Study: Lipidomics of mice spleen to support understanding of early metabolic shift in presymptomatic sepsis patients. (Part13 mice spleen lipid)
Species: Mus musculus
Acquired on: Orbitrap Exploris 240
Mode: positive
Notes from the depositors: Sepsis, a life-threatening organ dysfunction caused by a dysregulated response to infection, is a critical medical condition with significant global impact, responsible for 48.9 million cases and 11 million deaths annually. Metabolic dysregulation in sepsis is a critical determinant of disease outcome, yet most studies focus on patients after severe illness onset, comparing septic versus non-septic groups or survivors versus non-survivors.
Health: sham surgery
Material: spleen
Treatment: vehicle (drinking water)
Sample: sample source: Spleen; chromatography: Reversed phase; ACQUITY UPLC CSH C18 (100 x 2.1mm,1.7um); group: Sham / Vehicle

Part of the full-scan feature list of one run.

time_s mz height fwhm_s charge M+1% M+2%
35 464.301 3.8e5 3 - - -
36 309.127 3.9e6 3 - - -
36 244.227 2.8e6 3 - - -
36 351.243 2.6e6 2 3 60 -
36 305.132 2.4e6 3 - - -
36 555.364 2.1e6 3 - - -
36 330.227 1.8e6 5 - - -
36 244.191 1.3e6 5 - - -
36 504.348 6.3e5 3 - - -
36 279.116 4.1e6 3 - - -
36 460.254 3.9e6 4 - - -
36 248.222 2.7e6 3 - - -
36 416.228 2.7e6 3 - - -
36 434.780 1.4e6 3 - - -
37 367.168 2.3e6 4 - - -
37 227.452 1.3e6 7 - - -
38 358.259 3.3e6 4 - - -
38 414.337 3.1e6 2 - - -
38 240.080 2.9e6 5 - - -
38 574.286 2.7e6 3 - - -
38 471.306 1.8e6 3 - - -
38 222.108 1.2e6 6 - - -
38 329.064 9.7e5 3 - - -
38 668.452 1.6e6 7 - - -
38 392.233 1.4e6 2 - - -
38 327.067 1.4e6 3 - - -
39 224.084 2.5e6 5 - - -
39 236.025 1.1e6 4 - - -
39 309.227 1.0e6 5 - - -
39 219.174 4.0e6 5 - - -
39 461.246 2.0e6 4 - - -
39 226.180 1.8e6 5 - - -
39 247.144 1.3e6 5 - - -
40 357.215 3.6e6 5 1 26 -
40 724.966 2.8e6 3 2 48 -
40 429.220 2.8e6 5 1 24 -
40 367.269 2.3e6 4 - - -
40 292.263 2.2e6 5 - - -
40 667.950 2.0e6 6 1 40 -
40 445.636 1.8e6 6 3 109 -
40 384.296 1.5e6 5 - - -
41 483.981 1.9e6 3 - - -
41 399.070 1.5e6 3 - - -
41 401.068 7.8e5 3 - - -
41 429.191 6.3e5 4 - - -
41 219.712 8.1e5 4 - - -
41 235.090 4.2e5 3 - - -
42 439.101 2.8e6 4 - - -
42 228.196 2.0e6 5 - - -
42 441.099 1.2e6 3 - - -
42 372.238 1.0e6 4 - - -
42 250.178 8.7e5 4 - - -
42 997.604 8.1e5 3 - - -
43 498.804 3.0e6 6 - - -
43 308.027 1.6e6 6 - - -
43 377.191 8.5e5 6 - - -
43 314.196 5.3e5 4 - - -
43 268.999 2.9e6 5 - - -
43 613.351 1.6e6 3 - - -
43 251.085 1.1e6 3 - - -
43 287.175 9.9e5 3 - - -
44 477.380 2.7e6 4 - - -
44 547.280 1.9e6 5 - - -
44 421.317 1.5e6 5 - - -
45 587.312 4.2e6 3 - - -
45 277.107 2.7e6 3 - - -
45 627.385 2.2e6 7 - - -
45 297.133 1.8e6 5 - - -
45 227.449 1.7e6 4 - - -
45 297.106 1.7e6 3 - - -
45 473.264 3.4e6 4 - - -
45 279.123 2.3e6 3 - - -
45 441.208 1.9e6 5 - - -
45 910.492 1.9e6 5 - - -
45 996.601 1.7e6 9 - - -
45 540.363 1.0e6 10 - - -
46 289.191 3.1e6 4 - - -
46 736.354 2.7e6 5 1 55 -
46 223.064 2.6e6 5 - - -
46 461.294 9.1e5 6 - - -
47 664.323 2.9e6 3 - - -
47 514.297 2.3e6 6 - - -
47 640.393 2.2e6 3 - - -
47 585.338 1.8e6 3 - - -
47 483.249 1.7e6 4 - - -
47 472.290 1.5e6 5 - - -
47 500.302 1.2e6 5 - - -
47 486.266 1.1e6 6 - - -
47 341.089 7.7e5 3 - - -
47 228.269 2.2e6 3 - - -
47 530.311 1.6e6 4 - - -
47 997.606 8.9e5 5 - - -
48 367.105 1.5e6 3 - - -
48 272.258 1.5e6 3 - - -
48 269.175 1.0e6 3 - - -
48 725.970 9.5e5 3 - - -
48 413.196 7.6e5 2 - - -
48 388.394 7.4e5 37 - - -
48 207.057 5.8e5 5 - - -
49 359.021 5.3e5 2 - - -
